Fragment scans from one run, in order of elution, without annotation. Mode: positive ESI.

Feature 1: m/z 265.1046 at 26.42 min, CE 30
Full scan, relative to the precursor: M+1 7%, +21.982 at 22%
265.105 | 100
209.800 | 63
208.482 | 64
119.084 | 64
66.390 | 60
65.873 | 63
62.650 | 66

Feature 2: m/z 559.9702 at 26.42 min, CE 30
543.906 | 55
228.985 | 100
172.199 | 37
88.112 | 56

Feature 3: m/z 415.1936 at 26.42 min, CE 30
191.223 | 33
184.120 | 33
128.953 | 41
119.085 | 100
59.060 | 68
57.089 | 31

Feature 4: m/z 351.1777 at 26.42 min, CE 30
351.178 | 5
268.999 | 7
186.995 | 81
104.992 | 100

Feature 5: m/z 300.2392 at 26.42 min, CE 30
291.693 | 68
282.231 | 100
117.211 | 69
82.820 | 71
82.519 | 83
77.827 | 68
74.998 | 67

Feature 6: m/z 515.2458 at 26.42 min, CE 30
453.404 | 8
343.655 | 9
268.999 | 72
186.995 | 100
104.992 | 43
65.944 | 7
59.060 | 13

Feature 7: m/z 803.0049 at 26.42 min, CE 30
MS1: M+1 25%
403.475 | 46
295.914 | 49
184.074 | 100
139.936 | 46
87.057 | 46

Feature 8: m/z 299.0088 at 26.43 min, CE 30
137.612 | 80
135.003 | 100
110.613 | 76
109.103 | 68
93.567 | 67
92.271 | 59
90.790 | 75
74.910 | 77
58.880 | 65

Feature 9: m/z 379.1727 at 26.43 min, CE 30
379.173 | 98
279.166 | 100
105.036 | 83
87.582 | 90
73.815 | 89
69.269 | 92

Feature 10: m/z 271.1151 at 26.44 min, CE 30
190.268 | 38
107.966 | 76
105.314 | 41
104.992 | 100
73.111 | 43
55.737 | 43

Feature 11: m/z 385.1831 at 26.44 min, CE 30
109.064 | 100
71.981 | 72
67.963 | 65
59.060 | 76

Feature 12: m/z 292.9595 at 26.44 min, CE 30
223.287 | 9
128.953 | 100
96.801 | 11
65.714 | 9
56.305 | 10

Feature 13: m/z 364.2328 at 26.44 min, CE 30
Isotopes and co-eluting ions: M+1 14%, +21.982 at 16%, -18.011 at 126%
346.669 | 26
212.765 | 23
104.992 | 100
55.012 | 26

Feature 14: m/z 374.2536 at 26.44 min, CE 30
128.953 | 100
118.133 | 26
118.122 | 32
88.112 | 81
74.096 | 38
59.060 | 62
51.906 | 28

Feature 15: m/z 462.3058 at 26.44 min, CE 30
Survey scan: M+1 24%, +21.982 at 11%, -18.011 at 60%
88.112 | 100
85.102 | 33
84.792 | 34
79.398 | 36
63.684 | 32
59.060 | 41

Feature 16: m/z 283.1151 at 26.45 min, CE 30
283.117 | 36
271.878 | 26
261.189 | 23
242.193 | 23
104.992 | 100

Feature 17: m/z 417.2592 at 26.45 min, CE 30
296.159 | 34
128.953 | 31
88.112 | 39
59.060 | 100

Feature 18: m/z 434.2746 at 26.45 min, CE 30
337.818 | 31
204.087 | 31
164.920 | 43
88.112 | 100
56.088 | 34

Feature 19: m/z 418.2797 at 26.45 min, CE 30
375.693 | 33
163.105 | 32
157.185 | 32
88.112 | 100
59.060 | 62

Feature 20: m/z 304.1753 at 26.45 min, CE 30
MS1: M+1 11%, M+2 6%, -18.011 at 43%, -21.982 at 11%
205.593 | 82
140.613 | 100
137.007 | 87
119.338 | 86
75.962 | 95
72.569 | 84

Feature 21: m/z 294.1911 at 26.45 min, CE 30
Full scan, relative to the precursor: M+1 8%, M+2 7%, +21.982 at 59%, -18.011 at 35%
214.964 | 88
179.801 | 94
167.987 | 85
154.114 | 100
104.072 | 82
63.029 | 76

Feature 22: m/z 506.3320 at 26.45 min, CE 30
238.370 | 28
189.905 | 35
88.112 | 100
79.245 | 30
59.061 | 36

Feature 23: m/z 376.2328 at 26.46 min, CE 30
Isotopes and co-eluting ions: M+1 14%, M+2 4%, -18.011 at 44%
240.869 | 41
237.221 | 38
101.059 | 43
88.112 | 100
59.060 | 92

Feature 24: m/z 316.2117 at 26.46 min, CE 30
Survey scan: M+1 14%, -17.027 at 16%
316.209 | 100
283.994 | 65
205.096 | 60
142.080 | 58
61.885 | 63
59.061 | 69
58.934 | 61

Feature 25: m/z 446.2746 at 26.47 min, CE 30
179.792 | 22
133.469 | 25
88.112 | 100
68.272 | 21
51.252 | 22
50.715 | 21
50.623 | 25

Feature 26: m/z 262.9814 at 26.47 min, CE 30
164.920 | 83
142.939 | 47
132.138 | 100
104.992 | 18

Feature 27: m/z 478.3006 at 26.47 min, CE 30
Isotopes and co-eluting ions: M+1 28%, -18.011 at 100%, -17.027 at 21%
164.920 | 28
128.164 | 27
90.996 | 31
88.112 | 100
87.100 | 24
84.889 | 28

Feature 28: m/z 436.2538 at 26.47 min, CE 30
372.741 | 33
149.024 | 100
108.881 | 35
74.096 | 42
60.040 | 33
53.024 | 34

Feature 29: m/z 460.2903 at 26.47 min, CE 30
135.081 | 44
119.086 | 100
115.959 | 29
88.112 | 58
71.021 | 28

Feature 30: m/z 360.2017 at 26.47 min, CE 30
309.585 | 30
290.371 | 38
280.642 | 36
133.252 | 31
96.968 | 33
88.112 | 100
58.990 | 33
52.518 | 31

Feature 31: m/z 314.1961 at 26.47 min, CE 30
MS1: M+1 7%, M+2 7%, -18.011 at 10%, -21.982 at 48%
121.024 | 92
104.985 | 84
88.917 | 100
61.058 | 98

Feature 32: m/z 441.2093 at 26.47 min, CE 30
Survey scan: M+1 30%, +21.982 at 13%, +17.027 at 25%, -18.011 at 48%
109.261 | 88
105.027 | 100
92.661 | 77
79.659 | 79
66.753 | 77

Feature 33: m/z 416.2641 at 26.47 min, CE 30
297.922 | 58
291.540 | 66
216.773 | 60
150.546 | 64
127.469 | 57
95.445 | 53
88.112 | 100

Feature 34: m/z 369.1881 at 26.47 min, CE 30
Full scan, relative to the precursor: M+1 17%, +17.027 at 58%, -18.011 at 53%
205.277 | 85
184.243 | 79
164.921 | 100
158.975 | 70
130.758 | 63
125.413 | 71
103.701 | 67
78.837 | 86
78.807 | 69
54.907 | 66

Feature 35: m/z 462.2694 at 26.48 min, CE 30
159.335 | 36
148.590 | 39
148.574 | 40
133.335 | 41
96.809 | 42
88.112 | 100
61.002 | 42

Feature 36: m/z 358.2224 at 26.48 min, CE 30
319.666 | 41
317.885 | 41
231.923 | 44
119.923 | 39
88.112 | 100
59.060 | 40

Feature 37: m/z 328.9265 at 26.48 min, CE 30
196.141 | 22
164.921 | 100
110.105 | 22
94.074 | 24
88.111 | 23

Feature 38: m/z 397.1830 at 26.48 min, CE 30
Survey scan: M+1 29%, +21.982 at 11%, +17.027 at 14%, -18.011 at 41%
365.791 | 81
265.353 | 91
209.076 | 100
172.610 | 82
123.042 | 86
106.786 | 87
94.491 | 88

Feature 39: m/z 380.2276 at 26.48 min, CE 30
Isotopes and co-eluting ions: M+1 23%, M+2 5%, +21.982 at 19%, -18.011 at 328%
295.283 | 96
197.088 | 100
177.915 | 90
75.206 | 86

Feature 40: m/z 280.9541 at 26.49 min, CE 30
104.992 | 100
93.373 | 24
56.431 | 23
55.850 | 22

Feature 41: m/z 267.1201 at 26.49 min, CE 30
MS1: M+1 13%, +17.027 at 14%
267.120 | 100
188.718 | 39
98.556 | 35
62.831 | 39

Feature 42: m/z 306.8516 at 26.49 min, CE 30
306.850 | 12
164.920 | 100
97.974 | 10
74.976 | 10

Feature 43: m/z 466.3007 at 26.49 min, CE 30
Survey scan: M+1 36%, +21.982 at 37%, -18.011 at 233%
312.399 | 100
149.209 | 88
99.043 | 91
98.958 | 92

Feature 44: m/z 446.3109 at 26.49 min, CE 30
159.201 | 32
155.674 | 28
150.719 | 28
88.112 | 100
83.638 | 30
76.630 | 28
76.500 | 32
67.286 | 36
58.260 | 28
51.676 | 31

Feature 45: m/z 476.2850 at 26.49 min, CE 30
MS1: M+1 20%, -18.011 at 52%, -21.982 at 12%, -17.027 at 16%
311.231 | 63
208.873 | 60
137.978 | 59
88.112 | 100
59.060 | 70

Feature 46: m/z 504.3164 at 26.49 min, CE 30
125.772 | 61
94.452 | 55
88.112 | 100
59.989 | 49
58.707 | 60
58.532 | 63

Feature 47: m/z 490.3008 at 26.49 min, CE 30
326.823 | 42
323.075 | 38
139.055 | 37
137.841 | 39
133.861 | 39
88.112 | 100

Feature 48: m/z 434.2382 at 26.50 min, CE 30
214.004 | 62
106.213 | 49
91.207 | 59
88.112 | 100
60.423 | 60
59.060 | 100
55.181 | 59

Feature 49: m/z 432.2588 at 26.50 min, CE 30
320.732 | 37
202.882 | 37
88.112 | 100
59.060 | 40

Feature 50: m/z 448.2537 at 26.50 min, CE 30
313.021 | 33
186.954 | 33
88.112 | 100
65.087 | 29

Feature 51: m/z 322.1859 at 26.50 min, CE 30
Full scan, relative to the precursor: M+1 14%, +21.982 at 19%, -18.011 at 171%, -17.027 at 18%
211.957 | 100
81.814 | 93
53.168 | 75

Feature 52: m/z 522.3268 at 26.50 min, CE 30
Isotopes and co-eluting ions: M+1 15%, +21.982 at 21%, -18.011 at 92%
291.268 | 76
271.990 | 83
99.044 | 100
96.486 | 76
93.317 | 68
87.851 | 71
70.251 | 80

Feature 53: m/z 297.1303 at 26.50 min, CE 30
176.035 | 97
69.193 | 100
58.391 | 98
53.133 | 96

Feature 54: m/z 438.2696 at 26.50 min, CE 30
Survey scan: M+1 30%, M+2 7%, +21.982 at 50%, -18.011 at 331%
125.361 | 100
98.029 | 84

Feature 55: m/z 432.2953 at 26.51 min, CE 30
429.263 | 56
114.576 | 56
104.992 | 70
88.112 | 100
77.528 | 57
65.649 | 54

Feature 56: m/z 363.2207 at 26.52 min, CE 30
191.203 | 27
104.992 | 100
64.913 | 27
59.060 | 29

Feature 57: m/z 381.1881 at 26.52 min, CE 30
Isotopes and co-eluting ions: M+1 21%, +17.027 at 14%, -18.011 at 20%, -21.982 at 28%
381.190 | 100
281.395 | 38
238.524 | 40
103.952 | 39
51.363 | 38
50.197 | 46

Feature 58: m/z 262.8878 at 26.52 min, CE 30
164.921 | 94
148.901 | 25
142.938 | 37
132.138 | 70
104.992 | 100
64.948 | 24

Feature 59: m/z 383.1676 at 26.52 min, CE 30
299.967 | 75
296.321 | 87
137.059 | 100
89.959 | 74
79.942 | 72

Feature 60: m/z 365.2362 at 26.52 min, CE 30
276.346 | 46
180.970 | 45
166.201 | 49
123.081 | 41
104.993 | 67
59.060 | 100

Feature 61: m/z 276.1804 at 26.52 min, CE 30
104.966 | 100
64.616 | 98
54.515 | 98

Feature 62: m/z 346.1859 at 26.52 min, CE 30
180.456 | 92
94.968 | 100
63.374 | 93

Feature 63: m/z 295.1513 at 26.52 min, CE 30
295.151 | 100
139.006 | 49
88.981 | 43
51.079 | 42

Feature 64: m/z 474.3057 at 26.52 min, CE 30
262.472 | 75
149.678 | 75
97.278 | 68
94.624 | 70
88.929 | 70
88.112 | 100

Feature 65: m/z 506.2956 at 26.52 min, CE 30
399.103 | 60
101.036 | 52
99.044 | 48
88.112 | 100
65.883 | 43
59.061 | 75
53.930 | 58

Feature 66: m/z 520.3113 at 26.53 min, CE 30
216.922 | 55
147.119 | 63
88.112 | 100
59.911 | 60

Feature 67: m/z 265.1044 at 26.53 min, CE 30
265.105 | 100
190.485 | 36
119.714 | 35
91.475 | 36
88.811 | 33
51.200 | 37

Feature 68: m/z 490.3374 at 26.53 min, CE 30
145.936 | 83
88.112 | 100
71.297 | 94
54.618 | 82

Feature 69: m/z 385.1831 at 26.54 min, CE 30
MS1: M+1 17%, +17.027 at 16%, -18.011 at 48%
255.122 | 45
181.084 | 41
164.805 | 42
123.042 | 100
109.065 | 89
97.064 | 49

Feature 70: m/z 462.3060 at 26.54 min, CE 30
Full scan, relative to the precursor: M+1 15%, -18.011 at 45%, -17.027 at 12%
354.111 | 51
149.987 | 58
88.112 | 100
64.030 | 65
58.966 | 58
57.087 | 56

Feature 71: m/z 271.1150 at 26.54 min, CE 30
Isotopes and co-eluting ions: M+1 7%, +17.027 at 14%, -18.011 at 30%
271.116 | 100
227.974 | 57
153.330 | 58
149.207 | 53
130.724 | 54
124.935 | 59
118.505 | 64
61.457 | 69
53.369 | 57

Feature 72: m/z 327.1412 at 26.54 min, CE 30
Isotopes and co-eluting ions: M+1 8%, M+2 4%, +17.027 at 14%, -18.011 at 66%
179.804 | 90
123.394 | 100
108.977 | 89
97.391 | 98
74.163 | 80

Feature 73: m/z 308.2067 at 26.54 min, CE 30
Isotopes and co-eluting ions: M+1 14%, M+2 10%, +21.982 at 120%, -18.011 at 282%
215.975 | 90
145.326 | 96
99.195 | 92
90.235 | 97
79.989 | 92
78.445 | 100
70.504 | 92
56.704 | 82

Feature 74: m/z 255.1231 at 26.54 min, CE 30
63.669 | 98
62.158 | 100
57.228 | 97

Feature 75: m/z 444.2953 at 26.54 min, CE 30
283.223 | 66
246.216 | 73
195.913 | 58
186.794 | 62
173.983 | 70
88.112 | 100

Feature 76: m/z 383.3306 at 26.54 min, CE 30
383.332 | 100
175.111 | 35
60.073 | 36

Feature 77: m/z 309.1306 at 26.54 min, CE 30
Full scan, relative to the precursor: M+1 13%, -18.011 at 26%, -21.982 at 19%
309.131 | 100
195.060 | 41
188.103 | 32
165.256 | 30
68.193 | 34
53.698 | 29

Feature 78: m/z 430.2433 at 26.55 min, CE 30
268.559 | 63
135.706 | 54
88.112 | 100
86.540 | 54
69.865 | 53
62.308 | 54

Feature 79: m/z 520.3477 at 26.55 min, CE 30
260.097 | 100
258.322 | 92
128.972 | 92
71.077 | 79
63.025 | 96
61.047 | 89

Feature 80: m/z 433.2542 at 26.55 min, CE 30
118.543 | 41
97.879 | 52
80.546 | 42
76.287 | 40
67.567 | 52
59.060 | 100
55.213 | 43
54.277 | 45

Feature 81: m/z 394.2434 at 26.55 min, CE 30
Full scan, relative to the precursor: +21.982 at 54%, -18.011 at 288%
307.679 | 96
286.980 | 98
208.950 | 96
116.861 | 100

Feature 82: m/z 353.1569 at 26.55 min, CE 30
353.154 | 87
330.777 | 100
232.274 | 86
184.090 | 70
65.005 | 87

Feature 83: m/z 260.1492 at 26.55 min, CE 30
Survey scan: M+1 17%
241.443 | 100
116.927 | 91
65.803 | 77
50.208 | 70

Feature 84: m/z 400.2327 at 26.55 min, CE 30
322.611 | 90
202.850 | 97
160.290 | 92
156.933 | 92
85.260 | 90
73.522 | 90
69.120 | 94
65.221 | 100
62.206 | 82
52.236 | 86

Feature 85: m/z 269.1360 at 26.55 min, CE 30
269.136 | 8
234.104 | 5
186.995 | 16
104.992 | 100
99.997 | 4

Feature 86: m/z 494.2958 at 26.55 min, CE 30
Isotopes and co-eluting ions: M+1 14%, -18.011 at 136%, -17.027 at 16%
273.284 | 90
126.703 | 100
99.044 | 93
86.740 | 97
62.029 | 93

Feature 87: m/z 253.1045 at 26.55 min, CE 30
253.104 | 100
222.536 | 79

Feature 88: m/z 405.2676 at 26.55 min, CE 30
242.987 | 37
88.112 | 48
81.867 | 33
59.060 | 100

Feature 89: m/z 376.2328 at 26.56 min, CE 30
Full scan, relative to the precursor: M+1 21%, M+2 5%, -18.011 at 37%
360.302 | 42
356.748 | 43
356.321 | 39
305.290 | 43
109.101 | 41
88.112 | 100
59.060 | 45

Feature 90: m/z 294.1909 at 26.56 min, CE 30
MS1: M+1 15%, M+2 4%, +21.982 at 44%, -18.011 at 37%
151.502 | 100
127.655 | 92
60.878 | 98

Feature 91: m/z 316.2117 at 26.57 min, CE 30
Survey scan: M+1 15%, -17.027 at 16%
316.209 | 100
176.144 | 84
165.145 | 80
143.988 | 72
112.926 | 70
75.061 | 77

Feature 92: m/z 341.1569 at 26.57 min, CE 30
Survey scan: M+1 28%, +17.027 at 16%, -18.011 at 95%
341.152 | 100
337.779 | 48
209.077 | 64
98.119 | 45

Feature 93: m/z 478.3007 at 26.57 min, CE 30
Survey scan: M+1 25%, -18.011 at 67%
148.111 | 93
138.020 | 89
79.738 | 100
57.780 | 90

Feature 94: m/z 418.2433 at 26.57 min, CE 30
273.138 | 43
254.847 | 49
88.112 | 100
79.874 | 50

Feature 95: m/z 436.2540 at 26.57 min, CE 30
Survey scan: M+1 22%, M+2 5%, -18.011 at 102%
116.676 | 70
106.384 | 79
96.807 | 75
89.597 | 72
78.597 | 67
77.859 | 71
74.096 | 100

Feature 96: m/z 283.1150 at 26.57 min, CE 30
240.289 | 44
209.079 | 58
104.992 | 100
91.930 | 40
64.900 | 42

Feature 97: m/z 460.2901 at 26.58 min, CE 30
207.810 | 97
144.861 | 90
119.086 | 100
101.134 | 98
86.098 | 91

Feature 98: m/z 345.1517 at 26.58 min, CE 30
171.902 | 39
104.992 | 100
71.014 | 44
59.060 | 66

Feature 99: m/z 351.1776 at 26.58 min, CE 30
252.129 | 64
246.163 | 63
186.995 | 84
117.983 | 69
104.992 | 100
77.085 | 61

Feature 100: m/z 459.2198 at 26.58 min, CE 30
246.097 | 60
235.840 | 63
158.409 | 65
100.669 | 52
59.060 | 100

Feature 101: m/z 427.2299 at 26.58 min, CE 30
367.203 | 100
140.884 | 78
99.159 | 85
92.842 | 79
55.891 | 75
55.788 | 81
51.753 | 74

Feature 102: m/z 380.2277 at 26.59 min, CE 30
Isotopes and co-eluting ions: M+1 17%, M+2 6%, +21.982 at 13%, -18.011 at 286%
331.568 | 98
248.802 | 100
180.247 | 88
66.784 | 76

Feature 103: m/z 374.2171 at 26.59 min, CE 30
358.706 | 49
245.862 | 48
88.112 | 100
59.060 | 67

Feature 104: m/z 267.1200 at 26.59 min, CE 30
267.121 | 100
99.180 | 41
54.348 | 52

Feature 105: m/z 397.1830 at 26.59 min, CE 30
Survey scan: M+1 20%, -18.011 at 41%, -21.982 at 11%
319.411 | 100
233.456 | 91
108.724 | 97
96.141 | 96
50.750 | 84

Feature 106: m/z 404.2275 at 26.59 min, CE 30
169.416 | 47
128.637 | 57
97.065 | 58
88.112 | 100
59.401 | 47
59.060 | 50

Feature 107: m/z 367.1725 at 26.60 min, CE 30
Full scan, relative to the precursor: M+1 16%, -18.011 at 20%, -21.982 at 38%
123.042 | 100
99.203 | 92
66.305 | 82

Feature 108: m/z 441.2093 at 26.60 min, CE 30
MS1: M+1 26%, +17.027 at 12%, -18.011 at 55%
353.171 | 80
301.870 | 100
300.237 | 74
79.984 | 75
50.002 | 76

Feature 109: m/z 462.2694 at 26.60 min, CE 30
195.826 | 96
61.036 | 89
60.081 | 98
59.060 | 100

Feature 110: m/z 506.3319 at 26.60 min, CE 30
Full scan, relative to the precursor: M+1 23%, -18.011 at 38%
269.734 | 55
191.401 | 60
123.080 | 68
97.538 | 60
88.112 | 100

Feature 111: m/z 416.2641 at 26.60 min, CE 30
364.850 | 63
288.085 | 55
221.217 | 54
191.974 | 54
119.962 | 54
88.111 | 100
60.957 | 51

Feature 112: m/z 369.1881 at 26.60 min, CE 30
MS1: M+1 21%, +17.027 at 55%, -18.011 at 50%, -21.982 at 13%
369.185 | 96
304.931 | 87
224.858 | 80
137.930 | 100
119.140 | 81

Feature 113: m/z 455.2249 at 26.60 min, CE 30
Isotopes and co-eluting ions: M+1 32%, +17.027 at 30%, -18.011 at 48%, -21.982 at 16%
415.897 | 100
278.167 | 90
209.494 | 82
208.696 | 81
144.287 | 88
81.244 | 92
50.866 | 87

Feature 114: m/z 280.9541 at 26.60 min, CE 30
266.232 | 19
150.027 | 24
104.992 | 100

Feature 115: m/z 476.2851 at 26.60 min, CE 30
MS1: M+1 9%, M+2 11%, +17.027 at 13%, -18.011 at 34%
276.077 | 52
217.095 | 48
88.112 | 100
82.098 | 57

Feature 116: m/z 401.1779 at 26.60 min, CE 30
134.337 | 90
101.029 | 100
65.530 | 86

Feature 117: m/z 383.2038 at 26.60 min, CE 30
272.879 | 86
238.293 | 100
158.963 | 94

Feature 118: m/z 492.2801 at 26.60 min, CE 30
439.282 | 81
344.713 | 87
320.933 | 74
199.771 | 69
60.020 | 100
59.060 | 83

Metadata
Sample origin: Caenorhabditis elegans
MS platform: Thermo Orbitrap ID-X Tribrid
Study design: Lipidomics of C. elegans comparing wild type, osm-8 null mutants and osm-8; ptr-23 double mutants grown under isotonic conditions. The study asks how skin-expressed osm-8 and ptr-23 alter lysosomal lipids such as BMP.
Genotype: osm-8(dr170) mutant
Time: day 1 adult
Medium: NGM plates with OP50, 51 mM NaCl
Material: whole worms (day 1 adults)
Method: positive mode lipidomics, C18
Project: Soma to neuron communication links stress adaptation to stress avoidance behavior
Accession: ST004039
